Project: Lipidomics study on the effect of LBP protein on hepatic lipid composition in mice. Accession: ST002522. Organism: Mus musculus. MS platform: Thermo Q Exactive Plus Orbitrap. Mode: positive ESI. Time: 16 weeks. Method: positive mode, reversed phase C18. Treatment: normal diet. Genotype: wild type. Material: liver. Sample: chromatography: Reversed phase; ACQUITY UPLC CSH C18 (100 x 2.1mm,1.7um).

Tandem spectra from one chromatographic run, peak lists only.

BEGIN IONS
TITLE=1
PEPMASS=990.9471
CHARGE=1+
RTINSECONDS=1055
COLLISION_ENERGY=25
102.129 100
127.073 3
END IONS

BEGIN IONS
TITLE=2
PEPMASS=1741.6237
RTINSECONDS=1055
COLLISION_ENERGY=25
81.071 4
83.087 4
85.102 3
95.087 6
97.102 4
109.102 3
239.238 4
265.254 3
267.270 3
301.542 13
551.505 10
575.505 4
577.521 47
578.523 6
579.537 100
580.541 4
603.538 7
604.539 3
605.554 51
606.559 3
607.569 42
608.573 4
END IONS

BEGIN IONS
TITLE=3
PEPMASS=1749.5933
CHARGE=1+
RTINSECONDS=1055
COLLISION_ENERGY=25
98.418 3
579.536 6
580.540 2
601.519 8
607.568 4
629.551 5
885.790 100
886.793 11
END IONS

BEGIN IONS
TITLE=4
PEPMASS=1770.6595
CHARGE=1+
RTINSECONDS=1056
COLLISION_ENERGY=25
81.071 5
83.086 4
85.102 4
95.086 8
97.102 5
109.102 5
111.118 3
123.118 3
239.238 2
265.253 3
267.269 6
341.306 2
577.523 2
579.537 79
580.540 7
605.553 100
606.557 10
607.568 89
608.572 9
633.585 7
END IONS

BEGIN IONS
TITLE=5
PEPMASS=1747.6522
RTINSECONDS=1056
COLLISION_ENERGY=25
81.071 5
83.086 4
85.102 5
95.086 8
97.102 5
109.102 5
111.118 2
123.118 3
239.238 3
267.269 5
268.273 3
579.537 70
580.540 100
581.543 55
582.546 12
607.568 38
608.572 58
609.575 34
610.578 8
883.773 2
END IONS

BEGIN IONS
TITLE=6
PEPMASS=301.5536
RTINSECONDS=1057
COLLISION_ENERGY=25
95.086 100
168.037 82
205.125 91
240.235 84
END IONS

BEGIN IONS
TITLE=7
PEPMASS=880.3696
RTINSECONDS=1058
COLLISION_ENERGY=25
95.086 20
442.878 22
577.520 44
578.524 97
579.541 33
580.539 83
605.552 64
606.560 100
END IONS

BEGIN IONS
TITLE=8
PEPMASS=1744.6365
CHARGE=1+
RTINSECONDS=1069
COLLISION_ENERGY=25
81.071 3
83.087 3
85.102 3
95.086 6
97.102 4
109.102 4
123.117 3
239.238 3
267.269 4
551.505 36
552.510 4
577.520 3
578.523 4
579.537 72
580.541 8
607.569 100
608.572 12
635.598 5
883.778 2
END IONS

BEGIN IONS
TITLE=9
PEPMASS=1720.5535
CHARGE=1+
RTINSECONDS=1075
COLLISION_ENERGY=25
551.505 5
573.485 7
579.538 13
580.542 7
599.510 7
600.511 4
601.519 15
602.519 5
627.536 6
628.539 4
829.728 6
855.745 17
856.747 20
857.760 98
858.763 55
859.766 4
883.776 82
884.779 100
885.790 63
886.792 14
911.810 4
912.804 6
END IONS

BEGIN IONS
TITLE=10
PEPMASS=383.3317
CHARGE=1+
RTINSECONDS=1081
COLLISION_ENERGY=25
81.071 3
95.087 1
109.102 1
157.102 1
247.243 1
365.321 1
383.332 100
END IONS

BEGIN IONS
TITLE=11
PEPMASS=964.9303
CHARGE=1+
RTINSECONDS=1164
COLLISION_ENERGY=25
85.102 5
102.129 100
103.132 4
291.232 3
END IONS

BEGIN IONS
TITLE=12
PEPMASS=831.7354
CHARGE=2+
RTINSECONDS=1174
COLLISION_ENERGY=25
92.412 4
118.140 1
168.042 1
178.579 1
207.925 1
228.241 1
239.236 1
301.555 2
306.483 1
321.511 1
406.327 1
419.104 1
551.507 1
552.507 4
553.511 3
572.866 1
573.488 2
574.490 6
575.493 5
776.799 1
831.735 100
1372.922 1
END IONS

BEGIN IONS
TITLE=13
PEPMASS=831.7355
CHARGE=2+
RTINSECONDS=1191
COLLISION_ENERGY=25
87.644 1
92.412 3
103.901 1
104.455 1
109.136 1
110.389 1
117.217 1
166.773 1
207.926 1
254.580 1
301.531 2
308.667 1
309.741 1
358.618 1
378.919 1
551.505 1
552.509 4
553.513 3
573.499 1
574.489 6
575.494 5
831.736 100
END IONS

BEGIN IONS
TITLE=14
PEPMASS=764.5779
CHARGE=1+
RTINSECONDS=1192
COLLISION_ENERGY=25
102.129 100
229.078 3
END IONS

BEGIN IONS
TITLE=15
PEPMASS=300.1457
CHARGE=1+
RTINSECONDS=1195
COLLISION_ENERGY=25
75.034 1
78.065 1
79.983 1
80.949 1
89.060 1
95.086 1
133.086 2
144.887 1
230.077 1
265.181 2
265.218 1
300.145 100
END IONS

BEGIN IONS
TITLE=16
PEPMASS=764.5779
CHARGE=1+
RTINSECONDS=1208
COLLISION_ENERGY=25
102.129 100
623.508 2
END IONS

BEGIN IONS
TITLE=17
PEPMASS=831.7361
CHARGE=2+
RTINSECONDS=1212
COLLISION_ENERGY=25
81.071 1
90.269 1
92.412 3
92.419 1
98.249 1
101.743 1
115.125 1
144.878 1
175.957 1
190.813 1
207.926 1
231.468 1
248.048 1
256.748 1
551.507 2
552.511 4
553.513 4
573.489 2
574.491 6
575.493 6
831.735 100
1245.365 1
END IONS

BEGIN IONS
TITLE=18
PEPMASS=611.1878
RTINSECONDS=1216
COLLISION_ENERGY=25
91.058 13
167.056 9
221.086 6
239.096 30
240.096 17
285.009 21
286.012 11
299.063 19
300.063 20
311.259 7
313.275 11
339.291 6
355.071 58
356.071 100
373.083 5
374.082 11
416.040 6
419.997 10
473.348 5
490.058 5
575.503 13
611.192 6
END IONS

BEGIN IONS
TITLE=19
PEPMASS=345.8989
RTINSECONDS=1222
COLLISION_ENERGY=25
90.978 100
158.965 4
277.911 10
327.255 2
END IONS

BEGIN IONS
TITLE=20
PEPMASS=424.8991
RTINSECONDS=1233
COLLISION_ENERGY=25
88.113 2
89.061 4
90.978 47
133.087 4
220.911 4
220.935 100
239.149 3
288.923 54
END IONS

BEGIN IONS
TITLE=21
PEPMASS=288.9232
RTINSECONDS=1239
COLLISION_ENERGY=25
90.977 100
220.935 54
END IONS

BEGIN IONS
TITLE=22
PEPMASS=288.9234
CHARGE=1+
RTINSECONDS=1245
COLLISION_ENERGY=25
90.978 100
220.935 54
END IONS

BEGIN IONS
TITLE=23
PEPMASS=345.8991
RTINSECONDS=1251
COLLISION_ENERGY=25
82.996 3
90.978 100
154.928 3
158.965 8
248.878 3
277.911 10
327.253 6
END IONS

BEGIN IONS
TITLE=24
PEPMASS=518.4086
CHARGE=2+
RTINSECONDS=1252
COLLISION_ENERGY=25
83.086 5
85.062 4
90.978 7
126.309 5
189.114 13
227.129 45
231.475 7
245.139 44
288.924 6
292.140 4
313.275 46
341.269 8
483.371 100
990.870 6
END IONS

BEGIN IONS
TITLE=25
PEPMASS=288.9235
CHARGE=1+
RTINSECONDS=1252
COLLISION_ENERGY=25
90.978 100
220.935 51
END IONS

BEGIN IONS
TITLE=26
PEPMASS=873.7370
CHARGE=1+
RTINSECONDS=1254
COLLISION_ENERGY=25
129.161 16
410.813 18
446.352 21
576.503 33
873.736 100
END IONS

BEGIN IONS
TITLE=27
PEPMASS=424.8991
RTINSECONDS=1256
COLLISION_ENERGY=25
89.061 3
90.977 50
111.146 3
133.086 3
164.922 5
220.936 100
239.149 3
288.923 63
322.397 3
END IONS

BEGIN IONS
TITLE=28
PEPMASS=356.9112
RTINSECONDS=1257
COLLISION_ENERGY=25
81.071 3
83.086 3
90.092 3
90.977 53
110.930 3
111.919 3
142.956 3
220.935 100
228.883 5
288.923 40
311.294 10
END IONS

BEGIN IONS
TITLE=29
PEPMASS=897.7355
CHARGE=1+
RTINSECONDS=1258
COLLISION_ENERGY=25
80.111 27
242.983 26
265.847 27
304.091 29
344.156 25
348.172 28
382.281 30
492.328 33
782.302 30
897.727 100
END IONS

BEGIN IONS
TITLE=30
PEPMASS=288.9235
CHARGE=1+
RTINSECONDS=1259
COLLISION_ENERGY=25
90.978 100
220.935 54
END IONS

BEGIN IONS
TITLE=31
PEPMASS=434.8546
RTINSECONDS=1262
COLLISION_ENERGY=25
90.978 54
144.877 7
168.027 6
176.925 6
196.831 5
220.914 7
220.936 100
288.923 35
412.310 6
END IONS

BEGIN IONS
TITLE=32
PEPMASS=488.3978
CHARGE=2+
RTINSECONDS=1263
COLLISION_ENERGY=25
90.977 21
95.087 19
110.928 14
163.535 13
164.921 22
215.129 54
299.223 17
301.541 18
313.274 92
383.320 17
453.365 100
933.799 16
END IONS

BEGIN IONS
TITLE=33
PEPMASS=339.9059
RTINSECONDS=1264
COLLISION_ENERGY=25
95.086 59
109.102 52
121.103 33
135.118 47
252.781 37
279.234 100
320.822 42
325.956 36
END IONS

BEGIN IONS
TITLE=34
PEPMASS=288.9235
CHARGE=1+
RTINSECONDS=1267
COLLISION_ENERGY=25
90.978 100
220.936 54
END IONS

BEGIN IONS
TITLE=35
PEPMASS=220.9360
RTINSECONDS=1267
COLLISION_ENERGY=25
90.978 100
END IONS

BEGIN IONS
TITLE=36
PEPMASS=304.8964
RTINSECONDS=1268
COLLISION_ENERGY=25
90.978 100
106.952 5
144.888 2
175.075 3
229.844 3
236.908 12
END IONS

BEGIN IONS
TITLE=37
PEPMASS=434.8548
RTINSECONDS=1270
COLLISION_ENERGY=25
78.100 6
80.918 7
90.977 66
110.920 6
220.936 100
229.739 15
270.227 7
288.924 39
342.001 7
END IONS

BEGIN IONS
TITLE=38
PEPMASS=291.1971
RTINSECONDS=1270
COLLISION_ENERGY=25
90.978 33
109.102 14
137.098 15
146.124 9
164.922 27
165.092 13
193.123 23
222.941 28
245.191 23
255.107 11
263.199 11
273.187 33
291.194 100
END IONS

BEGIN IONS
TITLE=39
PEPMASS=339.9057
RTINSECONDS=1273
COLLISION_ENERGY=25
81.071 100
97.102 94
121.102 60
152.947 65
279.230 92
END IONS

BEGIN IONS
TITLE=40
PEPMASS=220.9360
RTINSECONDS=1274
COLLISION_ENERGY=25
90.978 100
161.096 2
175.112 2
203.145 2
END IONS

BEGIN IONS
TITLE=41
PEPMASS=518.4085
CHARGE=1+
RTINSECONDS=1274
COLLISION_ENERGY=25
95.087 8
125.097 12
148.186 7
173.128 8
189.113 29
227.129 63
227.153 10
234.959 8
245.113 11
245.138 52
265.935 9
313.275 70
337.989 8
341.269 12
436.708 9
483.371 100
END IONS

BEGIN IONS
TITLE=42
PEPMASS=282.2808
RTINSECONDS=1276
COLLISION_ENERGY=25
81.071 10
83.086 14
90.978 16
95.087 13
97.066 6
97.102 15
111.117 7
117.096 6
128.108 6
135.118 8
214.007 15
247.243 20
265.253 17
282.280 100
END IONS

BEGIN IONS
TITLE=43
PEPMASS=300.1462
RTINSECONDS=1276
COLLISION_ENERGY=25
89.060 4
104.038 2
133.086 3
134.105 2
216.951 5
234.962 10
265.212 3
300.145 100
END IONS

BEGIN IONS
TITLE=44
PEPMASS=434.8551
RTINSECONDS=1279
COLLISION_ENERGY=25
90.977 49
94.062 8
220.936 100
288.923 35
END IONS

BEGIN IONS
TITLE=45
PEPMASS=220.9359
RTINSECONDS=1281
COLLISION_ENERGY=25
90.978 100
161.096 2
175.113 2
END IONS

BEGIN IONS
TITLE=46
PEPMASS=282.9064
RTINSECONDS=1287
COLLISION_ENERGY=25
81.071 66
83.086 41
89.060 70
95.086 96
97.102 53
109.102 78
111.081 45
119.087 34
121.102 47
123.117 52
125.097 35
133.086 40
135.117 48
149.096 41
219.176 36
232.928 48
247.170 98
247.244 34
265.181 100
265.216 71
265.253 61
266.254 33
END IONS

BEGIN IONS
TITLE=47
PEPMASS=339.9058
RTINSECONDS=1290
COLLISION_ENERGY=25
89.972 39
109.102 53
164.921 49
168.032 55
170.959 100
175.227 42
230.076 39
230.100 70
275.299 39
279.231 68
END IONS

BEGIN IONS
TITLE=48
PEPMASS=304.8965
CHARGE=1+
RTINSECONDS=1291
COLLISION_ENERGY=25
90.977 100
106.011 5
164.922 7
186.848 5
205.123 5
236.909 12
240.915 6
287.164 7
END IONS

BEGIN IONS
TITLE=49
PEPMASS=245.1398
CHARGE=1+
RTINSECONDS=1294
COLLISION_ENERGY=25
81.071 12
83.086 16
95.087 10
97.102 43
107.086 20
111.082 11
113.964 15
121.103 16
125.097 81
133.102 14
143.071 10
147.118 11
153.092 17
161.133 15
171.103 12
175.098 10
185.082 9
189.113 100
203.129 10
227.128 17
245.138 92
END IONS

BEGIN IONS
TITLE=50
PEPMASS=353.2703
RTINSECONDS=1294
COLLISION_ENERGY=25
81.071 37
90.978 33
95.087 39
107.087 19
109.102 30
121.102 22
123.118 23
160.168 19
229.897 21
279.233 35
353.274 100
END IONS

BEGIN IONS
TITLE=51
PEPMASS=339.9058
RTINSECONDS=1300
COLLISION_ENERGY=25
81.071 100
95.087 98
110.927 67
135.118 66
170.959 95
229.754 94
279.233 92
298.880 66
END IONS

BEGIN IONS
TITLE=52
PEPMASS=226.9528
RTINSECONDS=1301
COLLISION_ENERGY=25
84.961 7
90.978 100
93.071 3
95.086 3
100.113 3
107.086 4
111.044 4
113.964 3
121.102 5
123.081 4
125.097 8
143.998 4
158.965 12
163.113 4
167.071 4
181.123 5
184.970 3
186.059 6
189.113 4
191.109 9
209.119 5
209.154 4
END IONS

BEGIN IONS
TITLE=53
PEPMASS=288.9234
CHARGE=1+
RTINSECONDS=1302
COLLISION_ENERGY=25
90.978 100
220.935 54
END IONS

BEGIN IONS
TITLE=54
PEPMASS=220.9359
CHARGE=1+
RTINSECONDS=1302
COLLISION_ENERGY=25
90.978 100
175.112 2
END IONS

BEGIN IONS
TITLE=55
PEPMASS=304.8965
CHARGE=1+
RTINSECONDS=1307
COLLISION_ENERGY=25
90.978 100
106.952 10
236.909 10
278.320 6
END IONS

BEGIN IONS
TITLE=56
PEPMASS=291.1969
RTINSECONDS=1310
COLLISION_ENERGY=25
90.977 21
109.102 11
123.081 11
152.942 8
159.028 10
165.093 11
179.108 9
193.123 10
222.940 9
245.191 19
249.150 8
263.202 8
265.300 8
273.186 26
291.195 100
END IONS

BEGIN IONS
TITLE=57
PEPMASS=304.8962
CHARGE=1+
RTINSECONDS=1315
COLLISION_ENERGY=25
90.977 100
106.951 8
228.874 13
236.909 11
287.164 9
END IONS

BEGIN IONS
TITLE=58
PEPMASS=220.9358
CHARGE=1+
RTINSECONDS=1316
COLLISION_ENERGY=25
90.978 100
END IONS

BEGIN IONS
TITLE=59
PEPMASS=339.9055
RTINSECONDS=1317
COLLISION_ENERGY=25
81.071 76
101.875 40
109.102 40
110.928 50
152.948 77
279.234 100
END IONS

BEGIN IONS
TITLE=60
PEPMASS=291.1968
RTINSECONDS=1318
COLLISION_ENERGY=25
81.071 11
90.978 17
109.102 9
123.082 9
161.097 11
165.092 9
171.119 8
222.940 8
245.192 19
273.186 29
291.195 100
END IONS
